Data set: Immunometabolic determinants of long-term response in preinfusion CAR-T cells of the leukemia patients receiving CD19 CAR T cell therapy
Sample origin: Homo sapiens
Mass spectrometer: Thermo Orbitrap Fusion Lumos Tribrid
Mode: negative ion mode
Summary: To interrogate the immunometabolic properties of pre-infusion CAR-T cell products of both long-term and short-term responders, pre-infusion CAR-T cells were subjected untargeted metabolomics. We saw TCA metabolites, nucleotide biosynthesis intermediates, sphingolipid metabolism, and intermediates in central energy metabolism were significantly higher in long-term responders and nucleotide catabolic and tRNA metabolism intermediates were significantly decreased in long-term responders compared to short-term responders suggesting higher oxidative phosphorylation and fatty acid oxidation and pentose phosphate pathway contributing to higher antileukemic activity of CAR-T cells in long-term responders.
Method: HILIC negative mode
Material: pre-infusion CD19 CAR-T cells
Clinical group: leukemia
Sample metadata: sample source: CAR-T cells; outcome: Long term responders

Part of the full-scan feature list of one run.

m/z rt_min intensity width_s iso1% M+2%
255.8221 5.71 9.0e5 7 - -
89.0245 5.72 1.8e6 2 - -
263.9497 5.72 5.7e5 6 11 32
259.8161 5.72 3.0e5 7 - -
119.0171 5.78 8.6e5 4 4 3
89.0245 5.79 7.8e6 5 3 -
119.0350 5.79 5.0e5 15 - -
208.9343 5.80 2.0e6 23 - -
210.9314 5.80 8.2e5 19 - -
119.0350 5.81 4.4e5 2 - -
250.9816 5.81 3.5e5 13 - -
232.9246 5.82 9.5e5 31 - -
286.9119 5.82 8.2e5 17 - -
288.9089 5.82 3.5e5 17 - -
89.0244 5.97 6.3e6 9 - -
119.0170 5.97 5.4e5 11 - -
128.0354 5.97 3.2e5 10 - -
119.0350 6.00 4.6e5 11 - -
89.0244 6.01 7.0e6 6 - -
288.9956 6.02 3.4e5 14 - -
94.9251 6.02 3.3e5 3 - -
202.0643 6.02 3.2e5 18 - -
119.0170 6.03 5.3e5 3 - -
88.0040 6.03 4.7e5 4 - -
202.0900 6.03 3.8e5 12 - -
148.0486 6.05 1.1e6 8 8 -
223.0336 6.05 6.1e5 11 9 28
165.0750 6.06 2.8e7 8 8 -
164.0718 6.06 4.3e5 8 - -
287.9941 6.07 2.6e6 16 - -
353.1393 6.08 5.3e5 8 - -
247.0780 6.09 1.9e6 9 10 -
119.0171 6.12 5.3e5 19 - -
112.9993 6.17 5.2e5 20 - -
128.0354 6.17 3.3e5 20 - -
88.0040 6.18 4.7e5 13 - -
119.0350 6.19 5.7e5 15 - -
146.9660 6.22 9.8e5 13 - -
172.9578 6.23 9.2e5 18 - -
89.0244 6.24 1.3e6 11 - -
225.0295 6.28 7.1e5 3 6 -
77.0546 6.29 7.1e6 2 - -
309.0421 6.29 2.1e6 3 8 2
206.0218 6.29 1.1e6 4 5 -
287.0601 6.30 1.4e6 5 8 2
121.0387 6.30 4.4e5 3 - -
453.0761 6.30 4.2e5 3 15 -
203.0473 6.30 3.8e5 6 8 -
265.0781 6.31 4.6e6 4 8 2
120.0385 6.31 1.7e6 3 - -
151.0708 6.32 3.0e7 2 0 -
121.0444 6.33 9.9e7 5 5 1
77.0546 6.33 9.9e6 5 3 -
106.0777 6.33 3.4e6 2 - -
102.0277 6.33 1.9e6 5 4 -
117.0195 6.33 1.5e6 6 7 -
339.0685 6.33 1.4e6 4 5 -
483.1024 6.33 3.4e5 4 - -
290.0038 6.33 3.3e5 6 14 -
88.0671 6.34 2.9e6 5 - -
295.1045 6.34 1.9e6 4 3 1
317.0865 6.34 1.7e6 4 5 2
151.0707 6.35 6.7e7 3 0 1
150.0677 6.35 3.1e6 4 18 3
202.0899 6.35 6.7e5 5 - -
202.0878 6.35 6.1e5 5 - -
303.1236 6.35 4.0e5 4 10 -
112.9993 6.35 3.9e5 4 - -
201.9981 6.35 3.6e5 6 - -
202.0932 6.35 3.5e5 5 - -
106.0776 6.36 3.7e6 3 - -
173.0527 6.36 3.3e6 5 - -
347.1129 6.36 1.6e6 4 - -
86.0514 6.36 8.6e5 4 - -
325.1309 6.36 7.7e5 4 - -
369.0947 6.37 2.0e6 4 - -
202.0644 6.38 5.2e5 9 - -
186.0772 6.39 3.5e6 10 8 1
217.0483 6.39 2.8e6 9 7 31
255.0557 6.39 9.5e5 4 3 -
141.0169 6.42 9.1e6 9 5 1
85.0044 6.42 6.6e5 17 - -
112.9993 6.42 4.2e5 4 - -
223.0199 6.42 4.0e5 7 8 -
244.0673 6.43 4.6e5 10 - -
305.0231 6.43 3.1e5 6 10 -
128.0354 6.45 3.1e5 11 - -
146.9660 6.46 4.7e5 6 - -
119.0351 6.46 4.6e5 17 - -
112.9992 6.46 4.2e5 3 - -
268.0801 6.46 3.9e5 8 13 -
232.9246 6.48 5.8e5 7 - -
116.9286 6.48 4.6e5 4 - -
208.9343 6.48 4.2e5 6 - -
172.9579 6.49 9.0e5 8 - -
156.9907 6.49 5.9e5 2 - -
119.0170 6.49 5.2e5 7 6 4
121.0446 6.50 2.6e6 3 - -
196.9946 6.50 3.2e5 8 - -
88.0040 6.51 4.3e5 7 - -
